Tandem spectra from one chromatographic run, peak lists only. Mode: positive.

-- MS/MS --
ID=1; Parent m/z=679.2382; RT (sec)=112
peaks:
365.1372 : 100, 337.1071 : 48, 366.1381 : 17, 338.1072 : 15, 259.0560 : 3
400.9043 : 3, 418.9307 : 3, 461.5595 : 3, 569.5634 : 3, 362.1487 : 3
484.9713 : 3, 374.0736 : 3, 365.0616 : 3, 406.9662 : 3, 137.0571 : 2
263.1122 : 2, 208.0742 : 2, 281.0216 : 2

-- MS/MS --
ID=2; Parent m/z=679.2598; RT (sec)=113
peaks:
365.1348 : 100, 337.1046 : 52, 366.1404 : 25, 338.1089 : 16, 367.1400 : 6
597.9588 : 4, 337.0462 : 4, 413.1236 : 4, 259.0743 : 4, 478.0215 : 3
303.0174 : 3, 150.0688 : 3, 383.1939 : 3, 448.0938 : 3, 450.1950 : 3
577.2427 : 3, 164.0812 : 3, 676.3534 : 3

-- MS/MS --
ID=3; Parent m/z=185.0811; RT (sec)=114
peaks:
185.0781 : 100, 153.0549 : 29, 154.0589 : 26, 160.9717 : 22, 110.0356 : 19
173.1204 : 13, 114.9629 : 11, 155.0635 : 10, 173.0427 : 10, 174.0665 : 10
126.0450 : 9, 155.0353 : 9, 154.9431 : 9, 172.0401 : 8, 158.9976 : 8
117.9749 : 8, 161.0134 : 8, 162.0094 : 7

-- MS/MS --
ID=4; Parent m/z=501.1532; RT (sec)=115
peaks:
501.1536 : 100, 85.1012 : 9, 407.6726 : 9, 369.1116 : 8, 127.0415 : 7
420.3040 : 7, 175.0745 : 6, 268.0671 : 6, 198.0724 : 6, 223.0799 : 6
333.1963 : 6, 191.0575 : 6, 325.1258 : 6, 365.1363 : 6, 186.0807 : 5
225.0397 : 5, 250.0712 : 5, 340.1154 : 5

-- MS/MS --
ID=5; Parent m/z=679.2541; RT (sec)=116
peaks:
365.1350 : 100, 337.1032 : 45, 366.1400 : 24, 338.1060 : 10, 597.9495 : 4
367.1307 : 4, 431.1411 : 3, 427.8876 : 3, 365.0641 : 3, 554.0312 : 3
490.7900 : 3, 316.9239 : 2, 570.0536 : 2, 400.1034 : 2, 459.1299 : 2
470.0829 : 2, 163.0788 : 2, 365.0332 : 2

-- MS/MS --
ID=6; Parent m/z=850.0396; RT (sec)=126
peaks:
808.0035 : 100, 850.0453 : 22, 809.0042 : 16, 675.9757 : 11, 809.9995 : 7
319.9322 : 7, 451.9536 : 6, 245.9371 : 5, 175.9924 : 5, 248.9196 : 4
339.9436 : 4, 563.9675 : 4, 227.9453 : 4, 253.9860 : 4, 637.0694 : 3
808.9532 : 3, 431.8737 : 3, 661.1925 : 3

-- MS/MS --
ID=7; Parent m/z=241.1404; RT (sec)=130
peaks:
241.1427 : 100, 220.0066 : 9, 186.1027 : 9, 137.0979 : 8, 224.1593 : 8
96.0154 : 8, 203.0328 : 8, 223.1275 : 8, 194.0368 : 7, 178.0989 : 7
160.9902 : 7, 229.9323 : 7, 84.0789 : 6, 137.0583 : 6, 83.0852 : 5
113.9620 : 5, 165.1320 : 5

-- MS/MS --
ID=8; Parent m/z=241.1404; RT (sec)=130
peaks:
241.1393 : 100, 189.0432 : 11, 89.0255 : 8, 204.0147 : 7, 160.0698 : 7
218.1368 : 6, 211.1124 : 6, 188.9267 : 6, 231.0383 : 6, 199.0066 : 6
95.0841 : 5, 99.0447 : 5, 218.0547 : 5, 236.9728 : 5, 237.0305 : 5
95.0487 : 5, 137.0505 : 5, 235.0928 : 5

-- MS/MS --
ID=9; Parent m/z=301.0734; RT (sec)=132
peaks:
301.0703 : 100, 299.1664 : 18, 283.0191 : 11, 282.1091 : 9, 185.1025 : 9
129.0527 : 8, 174.0847 : 8, 140.0781 : 8, 185.0537 : 8, 165.0531 : 7
181.1244 : 7, 205.0363 : 7, 99.0818 : 7, 247.1321 : 7, 240.0869 : 7
247.0874 : 7, 289.0376 : 7, 97.0681 : 6

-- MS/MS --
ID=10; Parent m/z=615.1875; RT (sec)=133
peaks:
337.1033 : 100, 338.1085 : 28, 301.0730 : 17, 219.0363 : 3, 304.1240 : 3
405.0106 : 3, 541.0396 : 3, 328.9957 : 3, 280.0941 : 3, 332.9483 : 3
488.5955 : 3, 613.3082 : 3, 339.1312 : 2, 391.3258 : 2, 507.2263 : 2
594.0424 : 2, 301.0415 : 2, 179.0009 : 2

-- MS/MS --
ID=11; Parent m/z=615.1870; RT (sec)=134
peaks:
337.1067 : 100, 338.1098 : 32, 337.0716 : 18, 301.0758 : 10, 505.2119 : 7
337.8579 : 7, 179.1145 : 6, 371.0748 : 6, 404.4493 : 6, 337.1559 : 6
412.4988 : 5, 557.4343 : 5, 519.0963 : 5, 596.5876 : 5, 329.1239 : 5
470.0348 : 5, 330.9144 : 5, 395.4554 : 5

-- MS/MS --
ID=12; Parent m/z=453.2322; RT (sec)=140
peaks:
453.2324 : 100, 435.2159 : 35, 451.2000 : 14, 207.0756 : 9, 206.9940 : 9
150.1178 : 8, 382.0181 : 8, 383.2004 : 8, 297.1160 : 8, 324.0518 : 7
326.1195 : 7, 81.0681 : 7, 356.9579 : 7, 100.0725 : 7, 204.9389 : 7
225.1106 : 7, 380.9463 : 7, 451.0283 : 7

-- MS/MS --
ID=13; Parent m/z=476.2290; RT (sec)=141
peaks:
221.0809 : 100, 476.2249 : 30, 177.0536 : 25, 337.1008 : 18, 417.1564 : 16
145.0293 : 12, 222.0851 : 9, 391.1847 : 5, 245.0793 : 5, 221.0438 : 4
119.9117 : 4, 220.9057 : 4, 223.0946 : 4, 344.1537 : 4, 236.1086 : 4
458.1840 : 4, 318.0051 : 4, 323.1550 : 3

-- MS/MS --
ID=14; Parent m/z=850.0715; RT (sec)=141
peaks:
808.0006 : 100, 809.0048 : 13, 675.9738 : 10, 809.9894 : 7, 250.9234 : 6
563.9590 : 6, 655.9550 : 6, 328.9693 : 5, 137.8829 : 5, 340.9304 : 5
299.9250 : 4, 547.9917 : 4, 523.9658 : 4, 536.6595 : 4, 431.1453 : 4
247.9123 : 4, 543.9526 : 4, 245.9467 : 3

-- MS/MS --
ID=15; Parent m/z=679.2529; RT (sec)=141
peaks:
365.1373 : 100, 337.1035 : 48, 338.1083 : 15, 366.1441 : 11, 516.5797 : 3
333.0472 : 3, 287.0689 : 3, 367.1432 : 3, 479.9814 : 3, 402.1221 : 3
243.0977 : 3, 272.0915 : 3, 280.9769 : 3, 440.9868 : 3, 503.5271 : 3
631.1539 : 2, 637.5553 : 2, 219.0301 : 2

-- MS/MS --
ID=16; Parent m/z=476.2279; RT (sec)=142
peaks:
221.0795 : 100, 337.1077 : 54, 476.2231 : 40, 177.0541 : 36, 145.0284 : 18
222.0833 : 14, 417.1520 : 13, 249.1168 : 11, 455.1804 : 9, 206.0593 : 8
427.9509 : 7, 418.1800 : 6, 183.0393 : 6, 110.0566 : 6, 219.0318 : 6
249.0330 : 5, 134.0924 : 5, 439.9583 : 5

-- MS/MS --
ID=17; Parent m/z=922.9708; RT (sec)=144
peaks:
789.9883 : 100, 677.9758 : 77, 321.9287 : 31, 565.9625 : 27, 247.9320 : 22
790.9977 : 18, 453.9486 : 15, 229.9212 : 14, 341.9378 : 12, 250.9117 : 12
678.9770 : 11, 319.9348 : 10, 545.9584 : 9, 657.9670 : 9, 339.9411 : 8
433.9457 : 8, 543.9619 : 7, 245.9383 : 7

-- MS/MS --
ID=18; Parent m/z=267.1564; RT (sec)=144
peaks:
267.1537 : 100, 209.0253 : 9, 173.1332 : 7, 157.1126 : 7, 165.0682 : 7
252.1420 : 7, 85.0277 : 7, 125.0549 : 7, 164.0755 : 7, 177.9443 : 7
238.0374 : 6, 229.2076 : 6, 124.0842 : 6, 152.1470 : 6, 189.0886 : 6
236.1054 : 6, 84.0785 : 5, 160.9922 : 5

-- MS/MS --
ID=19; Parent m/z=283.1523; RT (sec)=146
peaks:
283.1508 : 100, 241.0384 : 26, 265.1446 : 17, 266.1435 : 13, 281.1357 : 13
153.1040 : 11, 237.9886 : 10, 125.0610 : 10, 205.0918 : 9, 123.0567 : 9
149.0719 : 9, 237.1586 : 9, 133.0902 : 9, 109.0545 : 9, 237.0963 : 9
177.0159 : 8, 141.0810 : 8, 159.9655 : 7

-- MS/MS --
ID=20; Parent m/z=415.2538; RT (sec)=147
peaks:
133.0873 : 100, 89.0601 : 77, 415.2500 : 70, 177.1123 : 30, 149.0572 : 20
413.2675 : 17, 221.1342 : 13, 400.2040 : 12, 158.0634 : 10, 208.9576 : 9
239.0062 : 9, 295.0906 : 9, 410.0803 : 9, 134.0731 : 9, 371.2363 : 9
175.1105 : 8, 301.1364 : 8, 413.1856 : 8

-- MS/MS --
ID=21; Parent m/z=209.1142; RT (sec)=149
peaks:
209.1148 : 100, 149.0583 : 18, 162.0913 : 15, 120.0827 : 12, 150.1320 : 12
138.9727 : 10, 121.0625 : 8, 166.0950 : 8, 127.0795 : 7, 182.0395 : 7
151.1104 : 6, 191.1068 : 6, 105.0251 : 6, 151.0818 : 6, 97.0630 : 6
128.1236 : 6, 158.9693 : 6, 181.0010 : 6

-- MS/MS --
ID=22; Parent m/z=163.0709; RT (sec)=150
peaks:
163.0747 : 100, 105.0327 : 68, 145.1371 : 12, 148.0582 : 12, 139.0562 : 11
108.9487 : 8, 151.0446 : 7, 97.9794 : 6, 121.0062 : 6, 106.0371 : 6
145.0683 : 5

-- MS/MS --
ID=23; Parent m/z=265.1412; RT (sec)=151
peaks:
265.1389 : 100, 207.0976 : 40, 105.0346 : 14, 208.1013 : 13, 195.0462 : 10
204.0528 : 10, 197.0138 : 8, 263.2746 : 8, 178.9973 : 7, 222.7889 : 6
203.0627 : 6, 189.0116 : 5, 244.0906 : 5, 146.0151 : 5, 215.0285 : 5
242.0777 : 5, 230.1143 : 5, 122.0605 : 5

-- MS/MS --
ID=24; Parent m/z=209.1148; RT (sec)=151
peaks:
209.1133 : 100, 148.0580 : 8, 124.0538 : 8, 120.0431 : 8, 151.0463 : 7
177.0549 : 7, 97.9900 : 6, 170.0200 : 6, 168.0528 : 5, 191.1433 : 5
197.0630 : 5, 109.1008 : 5, 167.0593 : 5, 85.0589 : 4, 119.0834 : 4
162.0072 : 4, 105.0713 : 4, 120.9555 : 4

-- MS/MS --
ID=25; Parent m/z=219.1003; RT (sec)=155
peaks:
219.1035 : 100, 201.0928 : 21, 195.0494 : 19, 174.0678 : 16, 189.0937 : 15
215.0227 : 15, 204.0597 : 14, 157.0640 : 13, 105.0311 : 13, 188.0823 : 10
211.0909 : 10, 217.1061 : 10, 151.9834 : 9, 170.0614 : 9, 186.0715 : 9
160.0550 : 9, 131.0803 : 8, 137.0592 : 8

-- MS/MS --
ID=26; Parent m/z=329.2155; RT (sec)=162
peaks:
149.0596 : 100, 237.0883 : 22, 311.1272 : 22, 175.1156 : 9, 219.0777 : 9
105.0341 : 9, 155.1066 : 8, 295.2534 : 7, 233.0986 : 6, 260.0431 : 6
214.1286 : 6, 224.0841 : 6, 145.0607 : 6, 183.0892 : 6, 293.1003 : 6
327.2722 : 6, 211.0796 : 5, 301.9671 : 5

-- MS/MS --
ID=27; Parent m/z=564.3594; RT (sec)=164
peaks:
564.3655 : 100, 547.3341 : 65, 89.0576 : 32, 337.0994 : 32, 548.3365 : 20
177.1076 : 19, 133.0858 : 16, 365.1349 : 15, 327.1247 : 9, 397.2513 : 8
476.1064 : 7, 249.1148 : 6, 283.1693 : 6, 131.0693 : 5, 243.8948 : 5
270.9055 : 5, 486.4641 : 5, 251.7795 : 5

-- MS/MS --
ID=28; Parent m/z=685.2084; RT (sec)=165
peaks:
685.2102 : 100, 369.2300 : 13, 637.5400 : 13, 337.0996 : 12, 181.0067 : 11
235.0085 : 10, 370.2122 : 10, 548.4581 : 10, 175.0319 : 10, 213.0914 : 9
558.1191 : 9, 440.1765 : 9, 267.1562 : 9, 366.9742 : 9, 367.1377 : 9
213.1305 : 8, 679.1817 : 8, 153.0390 : 8

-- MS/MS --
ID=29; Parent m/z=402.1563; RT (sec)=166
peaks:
402.1563 : 100, 185.0806 : 50, 335.0924 : 48, 384.1434 : 40, 157.0139 : 30
320.0706 : 29, 129.0183 : 25, 305.0824 : 21, 353.1027 : 19, 213.0746 : 17
193.0530 : 16, 238.0978 : 15, 385.1463 : 12, 354.1021 : 12, 273.1117 : 12
136.0764 : 11, 217.0351 : 11, 203.0664 : 11

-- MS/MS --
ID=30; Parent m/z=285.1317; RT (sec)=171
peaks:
285.1354 : 100, 180.0608 : 12, 184.0706 : 9, 95.0893 : 8, 248.1777 : 8
169.0949 : 7, 130.1199 : 7, 240.0074 : 7, 145.1044 : 7, 221.1612 : 6
207.0228 : 6, 279.0360 : 6, 283.1035 : 6, 201.1655 : 5, 138.1066 : 5
159.0480 : 5, 138.0570 : 5, 160.9936 : 5

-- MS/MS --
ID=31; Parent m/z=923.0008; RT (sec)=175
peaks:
923.0129 : 100, 789.9903 : 50, 677.9772 : 37, 565.9623 : 18, 247.9327 : 16
321.9306 : 16, 790.9923 : 12, 453.9467 : 9, 245.9364 : 8, 319.9329 : 7
433.9394 : 7, 545.9537 : 6, 678.9740 : 6, 299.9261 : 6, 250.9121 : 5
657.9685 : 5, 431.9449 : 5, 341.9368 : 5

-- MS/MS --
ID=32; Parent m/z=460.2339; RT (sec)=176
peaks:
460.2341 : 100, 221.0812 : 93, 401.1565 : 31, 177.0533 : 12, 222.0823 : 12
458.2209 : 10, 399.1427 : 8, 137.0616 : 6, 402.1580 : 6, 381.1367 : 5
145.0292 : 4, 369.1333 : 4, 178.0565 : 4, 206.0608 : 4, 382.1317 : 3
304.0895 : 3, 400.1437 : 2, 122.0362 : 2

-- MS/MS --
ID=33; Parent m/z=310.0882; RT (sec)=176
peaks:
188.0709 : 100, 263.0822 : 97, 308.1530 : 79, 310.0859 : 74, 97.0304 : 67
294.1128 : 67, 231.1018 : 60, 283.0614 : 51, 191.0793 : 50, 214.0157 : 50
172.1176 : 47, 304.0820 : 47, 141.0777 : 44, 215.1741 : 44, 276.1324 : 44
277.1441 : 43, 153.0719 : 40, 159.0910 : 40

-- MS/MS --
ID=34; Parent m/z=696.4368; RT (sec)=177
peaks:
696.4439 : 100, 133.0861 : 26, 177.1104 : 22, 263.0796 : 20, 337.1030 : 19
227.0601 : 18, 679.4149 : 16, 376.1504 : 12, 541.1753 : 12, 415.1569 : 12
245.0760 : 9, 513.1550 : 9, 89.0556 : 9, 383.2148 : 9, 615.2560 : 8
343.1393 : 7, 507.2981 : 7, 381.1896 : 7

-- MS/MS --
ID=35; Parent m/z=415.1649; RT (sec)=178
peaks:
357.1334 : 100, 415.1624 : 71, 263.0832 : 71, 245.0713 : 49, 251.0919 : 39
165.0534 : 34, 227.0603 : 34, 207.0653 : 30, 157.0662 : 14, 209.0437 : 13
239.0737 : 13, 201.0498 : 12, 225.1143 : 12, 203.0748 : 11, 149.0598 : 11
199.0808 : 10, 211.0737 : 10, 121.0304 : 10

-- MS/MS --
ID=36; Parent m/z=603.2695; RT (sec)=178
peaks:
415.1617 : 100, 263.0793 : 41, 416.1646 : 26, 245.0745 : 23, 337.0985 : 15
415.1135 : 13, 433.0875 : 13, 207.0605 : 12, 291.1173 : 12, 217.1694 : 12
585.1768 : 12, 538.9200 : 11, 601.3375 : 11, 293.1377 : 11, 378.0631 : 11
420.9004 : 11, 210.0922 : 11, 325.1343 : 11

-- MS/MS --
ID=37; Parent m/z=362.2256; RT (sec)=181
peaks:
163.0743 : 100, 105.0325 : 27, 133.0834 : 9, 360.1484 : 8, 149.0584 : 8
227.0676 : 8, 351.1268 : 8, 97.0645 : 7, 277.1016 : 7, 139.0055 : 7
171.0249 : 7, 241.1025 : 7, 278.1152 : 7, 123.0842 : 6, 164.0855 : 6
155.0966 : 6, 313.1292 : 6, 312.0678 : 5

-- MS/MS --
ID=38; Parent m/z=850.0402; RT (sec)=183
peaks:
808.0039 : 100, 850.0455 : 46, 809.0058 : 12, 675.9764 : 12, 543.9675 : 11
807.9125 : 8, 245.9377 : 6, 431.9449 : 5, 591.0969 : 5, 254.9806 : 5
337.1023 : 5, 299.9446 : 5, 243.9379 : 4, 548.1374 : 4, 807.8370 : 4
331.0540 : 4, 557.2112 : 4, 378.8704 : 4

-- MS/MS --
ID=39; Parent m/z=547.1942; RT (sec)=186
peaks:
337.1046 : 100, 338.1082 : 18, 233.0785 : 13, 181.0504 : 4, 234.0818 : 3
339.1083 : 2

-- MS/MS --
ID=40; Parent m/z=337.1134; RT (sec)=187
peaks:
230.0708 : 100, 215.0223 : 19, 197.0128 : 14, 105.0336 : 13, 285.0626 : 13
231.0813 : 9, 179.0019 : 7, 149.0575 : 6, 160.9948 : 6, 145.0173 : 6
181.0405 : 5, 267.0515 : 4, 163.0310 : 4, 216.0257 : 3, 180.0063 : 3
335.1282 : 3, 232.0662 : 2, 207.0520 : 2

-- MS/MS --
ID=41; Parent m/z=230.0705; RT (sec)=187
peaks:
230.0709 : 100, 105.0336 : 54, 215.0230 : 32, 197.0131 : 25, 150.0633 : 20
149.0591 : 18, 179.0020 : 16, 207.0551 : 7, 225.0659 : 7, 160.9914 : 6
181.0390 : 6, 163.0284 : 6, 212.1007 : 4, 106.0363 : 4, 145.0179 : 3
77.0377 : 3, 95.0492 : 2, 119.0005 : 2

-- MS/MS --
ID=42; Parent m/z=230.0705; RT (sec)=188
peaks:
230.0705 : 100, 105.0335 : 54, 215.0222 : 32, 197.0119 : 20, 149.0596 : 17
179.0028 : 16, 160.9911 : 9, 150.0627 : 8, 181.0374 : 6, 106.0363 : 6
207.0547 : 5, 225.0641 : 5, 163.0274 : 3, 212.0993 : 3, 77.0399 : 3
198.0132 : 2, 151.0669 : 2, 145.0168 : 2

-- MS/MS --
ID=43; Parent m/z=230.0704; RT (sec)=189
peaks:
105.0332 : 100, 230.0697 : 79, 215.0237 : 54, 150.0639 : 43, 197.0111 : 41
163.0286 : 19, 160.9909 : 19, 149.0585 : 18, 212.0964 : 13, 225.0689 : 12
151.0667 : 12, 179.0014 : 12, 106.0366 : 10, 95.0480 : 8, 181.0439 : 7
207.0554 : 6, 217.0238 : 6, 89.0674 : 5

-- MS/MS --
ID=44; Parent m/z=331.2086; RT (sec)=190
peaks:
149.0590 : 100, 331.2112 : 68, 150.0616 : 10, 105.0307 : 6, 329.2029 : 3
199.1374 : 2, 228.0784 : 2

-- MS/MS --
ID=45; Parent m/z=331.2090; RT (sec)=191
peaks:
149.0604 : 100, 331.2106 : 72, 329.1912 : 8, 150.0634 : 7, 105.0323 : 5
110.9067 : 2, 329.1474 : 2, 279.2044 : 2

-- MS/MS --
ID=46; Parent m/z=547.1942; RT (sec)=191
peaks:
337.1053 : 100, 338.1078 : 20, 233.0786 : 16, 339.1114 : 3

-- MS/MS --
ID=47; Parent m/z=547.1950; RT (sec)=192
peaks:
337.1048 : 100, 338.1088 : 23, 233.0789 : 14, 339.1120 : 5

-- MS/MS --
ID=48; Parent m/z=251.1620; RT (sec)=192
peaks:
251.1610 : 100, 190.0090 : 3, 247.0892 : 3, 191.0695 : 2, 231.0854 : 2
230.0723 : 2, 124.0878 : 2, 209.0362 : 2, 229.0501 : 2, 152.0391 : 2
95.0857 : 2, 153.0851 : 2, 123.1146 : 2, 125.0256 : 2, 208.1355 : 2
181.0558 : 1, 189.0854 : 1, 223.0247 : 1

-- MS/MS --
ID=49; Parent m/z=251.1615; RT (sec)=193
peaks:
251.1621 : 100, 209.0387 : 11, 117.0386 : 9, 241.0816 : 9, 215.0194 : 9
242.0910 : 9, 117.0908 : 9, 178.0741 : 9, 169.0699 : 8, 176.1152 : 8
211.0613 : 8, 211.9234 : 8, 247.0844 : 7, 178.1224 : 7, 197.0098 : 6
226.9583 : 6, 97.0265 : 6, 211.0912 : 6

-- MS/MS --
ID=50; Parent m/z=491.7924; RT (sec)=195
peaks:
483.2764 : 100, 177.1134 : 59, 221.1335 : 58, 334.0984 : 35, 483.7796 : 31
254.1396 : 31, 188.1027 : 29, 240.1030 : 27, 484.2893 : 27, 472.7900 : 24
480.8178 : 24, 160.9904 : 24, 281.1479 : 22, 133.0840 : 21, 488.9944 : 21
397.0897 : 20, 461.2703 : 20, 195.1245 : 19

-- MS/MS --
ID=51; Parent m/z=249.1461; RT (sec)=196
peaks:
249.1476 : 100, 206.0790 : 9, 197.0106 : 8, 165.0665 : 8, 245.0545 : 8
178.0339 : 7, 135.0809 : 7, 190.1388 : 7, 213.1667 : 7, 168.0688 : 6
232.2240 : 6, 213.1249 : 6, 239.0876 : 5, 218.0064 : 5, 247.0869 : 5
217.0651 : 5, 105.0357 : 5, 244.0834 : 5

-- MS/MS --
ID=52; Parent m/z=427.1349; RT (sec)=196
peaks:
425.2122 : 100, 209.0647 : 15, 163.0726 : 14, 365.1933 : 14, 307.1382 : 13
191.0601 : 9, 249.1524 : 9, 217.0732 : 8, 425.2537 : 8, 153.0186 : 7
397.9502 : 7, 153.0936 : 7, 340.1483 : 6, 267.1526 : 6, 265.0811 : 6
133.0865 : 6, 166.0899 : 6, 283.1178 : 6

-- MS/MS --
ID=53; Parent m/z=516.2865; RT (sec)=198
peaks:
516.2853 : 100, 211.1695 : 89, 135.1131 : 32, 513.8021 : 26, 166.0879 : 18
277.1016 : 18, 514.2905 : 15, 163.0592 : 15, 89.0614 : 14, 133.0979 : 14
109.0975 : 13, 337.0997 : 13, 212.1680 : 13, 177.1132 : 12, 513.3266 : 12
161.0618 : 11, 193.1560 : 11, 398.4885 : 11

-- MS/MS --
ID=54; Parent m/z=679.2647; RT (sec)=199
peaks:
365.1356 : 100, 337.1026 : 57, 366.1411 : 22, 338.1058 : 12, 365.1912 : 5
494.9842 : 4, 597.9453 : 4, 285.0871 : 4, 365.2260 : 4, 367.1353 : 4
365.0287 : 3, 555.2339 : 3, 249.0407 : 3, 96.0739 : 3, 233.0841 : 3
522.5327 : 3, 532.3719 : 3, 253.1194 : 3

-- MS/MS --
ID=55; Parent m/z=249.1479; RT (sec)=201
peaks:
249.1467 : 100, 241.0437 : 7, 199.0867 : 6, 208.0927 : 6, 202.1298 : 6
214.9994 : 6, 109.1007 : 5, 128.1548 : 5, 197.0092 : 5, 203.0620 : 5
126.0886 : 5, 247.2730 : 4, 191.1474 : 4, 116.0718 : 4, 133.0508 : 4
159.0836 : 4, 234.0684 : 4, 166.0938 : 4

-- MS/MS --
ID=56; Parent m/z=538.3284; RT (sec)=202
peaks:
89.0601 : 100, 177.1115 : 56, 133.0855 : 48, 221.1413 : 30, 199.1249 : 25
337.1020 : 22, 507.4946 : 21, 155.0978 : 19, 117.0880 : 13, 498.5055 : 13
413.9149 : 11, 137.0640 : 11, 164.1044 : 11, 149.0617 : 9, 210.1308 : 8
233.0837 : 8, 180.0903 : 8, 498.4513 : 8

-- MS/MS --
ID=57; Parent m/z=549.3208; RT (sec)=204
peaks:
337.1060 : 100, 338.1068 : 14, 233.0826 : 12, 133.0884 : 5, 89.0599 : 5
115.9583 : 4, 547.2075 : 3, 199.1299 : 3, 313.7208 : 3, 190.9088 : 3
210.1147 : 3, 546.2397 : 3, 74.9776 : 3, 235.0534 : 3, 547.2516 : 3
406.0532 : 3, 406.8723 : 3, 505.1046 : 3

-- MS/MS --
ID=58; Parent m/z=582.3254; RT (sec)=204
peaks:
582.3212 : 100, 337.1074 : 24, 133.0852 : 22, 579.3163 : 19, 254.1443 : 18
571.8503 : 17, 232.1269 : 16, 580.3658 : 16, 144.0778 : 14, 166.0909 : 14
571.3287 : 11, 267.1217 : 10, 579.8063 : 9, 267.1571 : 9, 149.0575 : 8
221.1301 : 7, 265.1857 : 7, 498.2064 : 7

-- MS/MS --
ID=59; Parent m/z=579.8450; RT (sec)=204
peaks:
89.0594 : 100, 579.8391 : 72, 571.3139 : 55, 133.0857 : 49, 177.1103 : 48
338.1076 : 38, 337.1080 : 37, 267.1542 : 35, 339.1262 : 32, 559.1492 : 30
265.1686 : 29, 166.0905 : 27, 422.1779 : 26, 345.1565 : 25, 527.3202 : 24
144.0780 : 21, 177.0526 : 20, 365.1407 : 20

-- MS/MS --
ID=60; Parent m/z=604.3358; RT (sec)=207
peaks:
604.3346 : 100, 601.8632 : 22, 337.1042 : 20, 163.0764 : 15, 593.8431 : 13
585.5203 : 13, 133.0834 : 12, 188.1012 : 12, 511.6729 : 11, 289.0867 : 11
166.0915 : 11, 365.1382 : 10, 143.1085 : 10, 175.0988 : 9, 265.1743 : 8
276.1534 : 8, 308.0889 : 8, 218.0793 : 8

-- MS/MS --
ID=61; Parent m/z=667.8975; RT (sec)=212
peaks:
337.1082 : 100, 667.8970 : 77, 659.3820 : 68, 665.4290 : 67, 287.1022 : 50
656.9158 : 41, 659.8768 : 39, 176.1060 : 37, 215.0161 : 36, 133.0837 : 35
249.0854 : 32, 364.7094 : 32, 664.3847 : 32, 177.1150 : 31, 147.0769 : 30
263.0780 : 29, 400.1386 : 28, 283.1341 : 27

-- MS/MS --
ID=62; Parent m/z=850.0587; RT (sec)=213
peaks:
807.9994 : 100, 850.0503 : 36, 809.0023 : 22, 675.9772 : 17, 543.9589 : 9
245.9405 : 8, 340.9176 : 5, 461.2271 : 5, 561.1503 : 5, 583.9719 : 5
807.8675 : 5, 233.0795 : 5, 115.0797 : 4, 167.9358 : 4, 343.1585 : 4
609.2057 : 4, 391.9509 : 4, 477.4609 : 4

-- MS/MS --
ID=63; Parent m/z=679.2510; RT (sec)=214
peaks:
365.1358 : 100, 337.1040 : 39, 366.1387 : 23, 338.1094 : 14, 337.1938 : 5
232.1301 : 5, 133.0865 : 5, 177.1162 : 4, 365.1916 : 3, 209.0493 : 3
367.2022 : 3, 89.0600 : 3, 433.8827 : 3, 339.3965 : 3, 518.8284 : 3
455.1179 : 3, 528.0836 : 3, 114.9725 : 3

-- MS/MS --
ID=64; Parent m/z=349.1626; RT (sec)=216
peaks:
349.1619 : 100, 247.0846 : 15, 95.0850 : 13, 149.0580 : 11, 134.9360 : 9
180.1025 : 8, 124.0855 : 8, 277.1357 : 8, 187.1420 : 7, 334.0997 : 7
98.0694 : 7, 208.1103 : 7, 347.1765 : 6, 85.0572 : 6, 119.0797 : 6
209.0293 : 6, 151.1033 : 6, 222.1047 : 6

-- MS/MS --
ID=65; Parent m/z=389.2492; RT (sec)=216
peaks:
389.2540 : 100, 387.2288 : 34, 217.0779 : 16, 149.0214 : 15, 255.0979 : 11
315.0935 : 10, 345.0748 : 10, 236.0879 : 9, 155.1046 : 8, 203.0273 : 8
209.0842 : 8, 165.0616 : 8, 147.0693 : 7, 229.1375 : 7, 135.0779 : 7
244.9525 : 7, 277.7950 : 7, 365.0283 : 7

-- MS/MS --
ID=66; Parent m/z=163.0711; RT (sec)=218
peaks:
105.0335 : 100, 145.0659 : 27, 77.0407 : 20, 139.0396 : 18, 140.0550 : 18
160.0698 : 15, 134.0605 : 9

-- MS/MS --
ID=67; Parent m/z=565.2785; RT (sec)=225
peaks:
337.1062 : 100, 338.1057 : 21, 177.1113 : 10, 563.2889 : 9, 168.0964 : 5
248.3068 : 5, 473.5462 : 5, 251.1602 : 5, 89.0606 : 4, 365.1273 : 4
134.0842 : 4, 233.0592 : 4, 364.7544 : 4, 563.6621 : 4, 249.1409 : 3
138.0673 : 3, 473.7149 : 3, 507.0494 : 3

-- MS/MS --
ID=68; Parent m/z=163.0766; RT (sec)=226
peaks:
163.0755 : 100, 105.0317 : 58, 139.0083 : 12, 135.0883 : 11, 119.0456 : 9
140.0585 : 9, 95.0096 : 8, 150.9861 : 6, 140.0881 : 5

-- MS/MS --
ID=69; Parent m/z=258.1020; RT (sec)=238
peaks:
258.1020 : 100, 215.0223 : 40, 197.0834 : 36, 197.0119 : 35, 105.0332 : 19
163.0754 : 18, 206.0888 : 18, 179.0043 : 16, 160.9925 : 12, 164.0770 : 12
117.0904 : 6, 191.0599 : 6, 207.0550 : 6, 239.1245 : 6, 240.1284 : 5
209.0648 : 5, 233.0335 : 5, 180.0046 : 4

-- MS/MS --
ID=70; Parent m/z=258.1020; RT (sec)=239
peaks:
258.1021 : 100, 215.0231 : 42, 197.0127 : 36, 105.0344 : 33, 197.0836 : 30
179.0017 : 24, 206.0883 : 22, 164.0796 : 22, 163.0733 : 18, 145.0721 : 16
160.9931 : 12, 117.0933 : 10, 191.0586 : 8, 118.0922 : 7, 209.0660 : 6
99.0824 : 5, 241.1352 : 5, 255.0559 : 5

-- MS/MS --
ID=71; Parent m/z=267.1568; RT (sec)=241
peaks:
267.1596 : 100, 95.0875 : 7, 154.9439 : 7, 113.0405 : 5, 169.0493 : 5
174.9890 : 4, 198.0146 : 4, 265.1538 : 4, 107.0843 : 4, 79.0540 : 4
207.1353 : 4, 244.0606 : 4, 251.1981 : 4, 127.0326 : 4, 186.0251 : 4
123.0425 : 3, 220.0472 : 3, 231.1353 : 3

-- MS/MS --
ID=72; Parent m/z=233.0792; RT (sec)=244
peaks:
233.0772 : 100, 197.0166 : 15, 215.0226 : 8, 200.0720 : 7, 172.9512 : 7
190.9625 : 6, 125.0010 : 6, 191.1801 : 5, 211.1331 : 5, 165.9962 : 5
222.0562 : 5, 190.1217 : 5, 198.0115 : 5, 202.8533 : 5, 151.9327 : 4
105.0458 : 4, 155.0785 : 3, 229.0929 : 3

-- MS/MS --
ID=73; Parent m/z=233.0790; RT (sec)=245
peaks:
233.0766 : 100, 105.0304 : 14, 209.0607 : 12, 197.0138 : 9, 202.1034 : 8
143.0168 : 8, 142.0872 : 7, 180.0089 : 6, 207.1360 : 6, 210.2232 : 6
221.0891 : 6, 175.0769 : 5, 189.0461 : 5, 215.0224 : 5, 162.0079 : 5
210.7758 : 5, 196.9974 : 4, 172.9539 : 4

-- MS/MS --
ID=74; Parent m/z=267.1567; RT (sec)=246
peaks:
267.1572 : 100, 249.1470 : 13, 179.1058 : 7, 265.0719 : 6, 254.0141 : 5
116.0775 : 5, 251.2463 : 5, 91.0507 : 5, 151.1093 : 5, 168.1115 : 5
183.0145 : 4, 182.1901 : 4, 251.0829 : 4, 251.1986 : 4, 188.9171 : 4
202.0522 : 4, 237.0227 : 4, 147.0833 : 4

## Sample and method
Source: Homo sapiens
Instrument: maXis
Sample: material: feces
Study: Danone fermentation study
Keywords: fecal, fermentation, fermented foods
Accession: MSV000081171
